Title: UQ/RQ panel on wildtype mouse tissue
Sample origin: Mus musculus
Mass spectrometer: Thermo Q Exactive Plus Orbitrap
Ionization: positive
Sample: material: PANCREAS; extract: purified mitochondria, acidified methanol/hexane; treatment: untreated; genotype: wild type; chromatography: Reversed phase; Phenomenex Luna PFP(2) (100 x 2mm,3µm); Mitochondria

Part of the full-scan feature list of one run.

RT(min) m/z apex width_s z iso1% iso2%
9.32 832.667 2.6e4 2 - - -
9.32 686.533 2.2e4 3 - - -
9.36 895.725 3.1e4 2 1 59 68
9.36 879.611 2.5e4 4 - - -
9.36 730.564 2.4e4 3 - - -
9.36 919.718 2.1e4 7 - - -
9.36 686.400 3.5e4 3 - - -
9.36 669.429 2.3e4 12 - - -
9.38 611.631 3.1e4 1 - - -
9.38 686.534 2.2e4 2 - - -
9.39 601.468 2.2e4 2 - - -
9.41 750.522 2.4e4 19 - - -
9.42 879.610 2.6e4 3 - - -
9.42 907.651 2.4e4 6 - - -
9.42 793.590 2.3e4 12 - - -
9.42 774.446 2.2e4 14 1 38 -
9.42 746.567 2.1e4 21 - - -
9.42 610.630 6.6e4 20 - - -
9.42 638.619 2.9e4 2 - - -
9.43 893.699 2.5e4 6 - - -
9.44 686.528 2.2e4 2 - - -
9.47 611.619 2.7e4 2 - - -
9.47 731.491 2.2e4 22 - - -
9.47 730.563 2.5e4 10 - - -
9.47 686.532 2.3e4 2 - - -
9.49 764.509 2.1e4 5 - - -
9.49 638.640 2.5e4 2 - - -
9.50 788.891 3.0e4 42 1 63 25
9.50 879.613 2.8e4 12 - - -
9.50 702.536 2.6e4 10 - - -
9.50 633.646 2.2e4 20 - - -
9.50 835.576 2.2e4 4 - - -
9.50 610.615 6.5e4 1 - - -
9.50 900.751 2.1e4 20 - - -
9.51 661.505 2.2e4 22 1 31 -
9.52 686.419 2.9e4 2 - - -
9.53 614.484 2.9e4 9 - - -
9.53 686.543 2.8e4 13 - - -
9.53 836.580 2.5e4 27 - - -
9.54 686.408 3.9e4 5 - - -
9.54 737.551 3.3e4 84 - - -
9.54 631.539 3.0e4 10 - - -
9.55 666.632 2.7e4 5 - - -
9.57 610.616 7.0e4 2 - - -
9.57 835.575 2.6e4 10 - - -
9.57 638.643 2.8e4 5 1 52 -
9.59 666.635 2.8e4 7 - - -
9.61 764.511 2.2e4 3 - - -
9.61 682.487 2.1e4 16 - - -
9.61 611.633 3.0e4 2 - - -
9.62 601.466 2.1e4 6 - - -
9.64 660.492 2.9e4 34 - - -
9.64 638.642 2.4e4 1 - - -
9.66 611.619 3.2e4 11 - - -
9.66 625.398 2.5e4 1 - - -
9.66 879.607 2.7e4 3 - - -
9.66 893.702 2.5e4 14 - - -
9.67 631.540 2.2e4 4 - - -
9.67 642.511 2.9e4 5 - - -
9.67 686.545 2.4e4 5 - - -
9.67 731.493 2.1e4 10 - - -
9.69 614.489 3.0e4 2 - - -
9.69 638.646 2.9e4 1 - - -
9.69 730.564 2.5e4 6 - - -
9.70 606.366 4.4e4 2 - - -
9.70 650.390 3.5e4 1 - - -
9.70 683.426 3.0e4 1 2 44 -
9.70 832.661 3.0e4 22 - - -
9.70 771.480 2.3e4 1 - - -
9.70 694.412 2.3e4 1 - - -
9.70 733.557 2.2e4 5 - - -
9.70 610.630 7.4e4 2 - - -
9.70 653.424 6.0e4 1 - - -
9.70 701.392 5.7e4 1 - - -
9.70 796.536 5.1e4 3 - - -
9.70 604.347 4.8e4 1 - - -
9.70 648.370 4.3e4 2 - - -
9.70 697.449 4.2e4 1 - - -
9.70 629.314 3.2e4 1 - - -
9.70 611.622 3.1e4 2 - - -
9.70 745.430 3.1e4 1 - - -
9.70 939.469 3.1e4 1 - - -
9.70 704.516 2.7e4 41 - - -
9.70 639.407 2.6e4 2 - - -
9.70 868.559 2.5e4 2 - - -
9.70 610.404 2.3e4 1 - - -
9.70 702.404 2.1e4 1 - - -
9.70 657.368 7.5e4 1 - - -
9.70 787.489 7.3e4 1 - - -
9.70 686.404 4.1e4 7 - - -
9.70 638.663 3.5e4 2 - - -
9.70 614.344 3.3e4 1 - - -
9.70 890.648 3.2e4 6 - - -
9.70 689.504 3.0e4 2 2 42 -
9.70 624.375 2.8e4 1 - - -
9.70 645.479 2.7e4 3 - - -
9.70 692.392 2.6e4 1 - - -
9.70 713.444 2.4e4 13 - - -
9.70 730.425 3.8e4 8 - - -
9.70 643.397 3.5e4 1 2 69 -
9.70 751.532 2.9e4 6 - - -
9.70 939.484 2.6e4 2 - - -
9.70 621.896 2.5e4 1 - - -
9.70 601.442 2.4e4 2 - - -
9.70 898.605 2.3e4 2 - - -
9.70 607.376 2.3e4 2 - - -
9.71 665.433 5.1e4 1 - - -
9.71 778.569 3.2e4 1 - - -
9.71 669.427 3.2e4 12 - - -
9.71 858.524 3.1e4 1 - - -
9.71 826.580 6.9e4 2 1 44 -
9.71 800.564 4.8e4 2 - - -
9.71 901.533 4.2e4 1 - - -
9.71 728.555 3.8e4 3 - - -
9.71 833.451 3.8e4 1 - - -
9.71 803.058 3.6e4 4 - - -
9.71 805.571 3.5e4 1 - - -
9.71 902.524 3.3e4 1 - - -
9.71 858.420 3.2e4 1 - - -
9.71 605.413 3.0e4 1 - - -
9.71 887.025 2.9e4 3 1 75 -
9.71 960.350 2.8e4 1 - - -
9.71 731.449 2.7e4 1 - - -
9.71 794.426 2.6e4 1 - - -
9.71 708.134 2.2e4 1 - - -
9.71 804.066 7.5e4 3 2 112 -
9.71 744.574 7.0e4 1 1 55 -
9.71 910.538 6.0e4 1 1 71 -
9.71 904.535 5.9e4 1 - - -
9.71 724.533 5.8e4 2 - - -
9.71 887.514 5.7e4 2 - - -
9.71 795.426 5.6e4 2 1 47 -
9.71 817.561 5.3e4 1 - - -
9.71 809.596 4.5e4 3 - - -
9.71 909.528 4.5e4 1 - - -
9.71 702.538 3.8e4 11 1 53 -
9.71 873.497 3.8e4 2 - - -
9.71 794.568 3.7e4 1 - - -
9.71 720.198 3.7e4 2 - - -
9.71 959.537 3.5e4 1 1 92 -
9.71 636.393 3.5e4 1 - - -
9.71 991.452 3.4e4 1 1 74 -
9.71 829.461 3.3e4 1 - - -
9.71 842.665 3.0e4 1 1 66 -
9.71 731.221 2.8e4 2 - - -
9.71 815.060 2.2e4 2 - - -
9.71 793.013 2.1e4 1 - - -
9.71 950.567 7.6e4 1 1 35 -
9.71 756.569 5.1e4 1 - - -
9.71 892.039 4.6e4 1 - - -
9.71 933.511 4.2e4 1 - - -
9.71 879.035 4.2e4 1 - - -
9.71 731.582 3.9e4 1 - - -
9.71 833.438 3.0e4 2 - - -
9.71 820.601 2.9e4 3 - - -
9.71 791.026 2.9e4 1 - - -
9.71 906.511 2.6e4 1 - - -
9.71 612.711 2.6e4 1 - - -
9.71 834.468 2.5e4 1 - - -
9.71 866.661 2.4e4 7 - - -
9.72 796.576 6.8e4 5 - - -
9.72 885.487 5.5e4 1 - - -
9.72 886.510 5.4e4 3 - - -
9.72 919.544 4.3e4 2 - - -
9.72 843.474 4.0e4 1 - - -
9.72 792.024 3.4e4 4 - - -
9.72 802.058 3.3e4 3 - - -
9.72 648.680 2.8e4 2 - - -
9.72 719.186 2.7e4 3 - - -
9.72 970.354 6.3e4 2 - - -
9.72 888.519 5.6e4 1 - - -
9.72 936.543 5.0e4 3 - - -
9.72 619.310 4.9e4 7 - - -
9.72 815.521 3.1e4 2 - - -
9.72 798.543 3.0e4 1 - - -
9.72 625.392 2.9e4 3 - - -
9.72 611.719 2.8e4 2 - - -
9.72 624.742 2.5e4 1 - - -
9.72 609.676 2.4e4 1 - - -
9.72 668.631 2.4e4 3 - - -
9.72 884.750 2.3e4 10 - - -
9.72 729.566 2.1e4 3 - - -
9.72 680.686 2.1e4 1 - - -
9.72 730.223 4.9e4 2 - - -
9.72 632.779 4.8e4 2 - - -
9.72 663.337 4.5e4 2 1 36 -
9.72 938.558 4.3e4 2 - - -
9.72 792.016 3.5e4 1 - - -
9.72 976.780 2.7e4 3 - - -
9.72 898.032 2.6e4 1 - - -
9.72 647.686 2.4e4 1 - - -
9.72 953.779 2.4e4 8 - - -
9.72 861.001 2.3e4 1 - - -
9.72 649.680 2.3e4 1 - - -
9.72 835.468 2.2e4 2 - - -
9.72 878.520 6.4e4 1 - - -
9.72 778.574 3.9e4 2 - - -
9.72 631.784 3.8e4 2 - - -
9.72 623.744 3.4e4 1 - - -
9.72 613.717 3.0e4 2 - - -
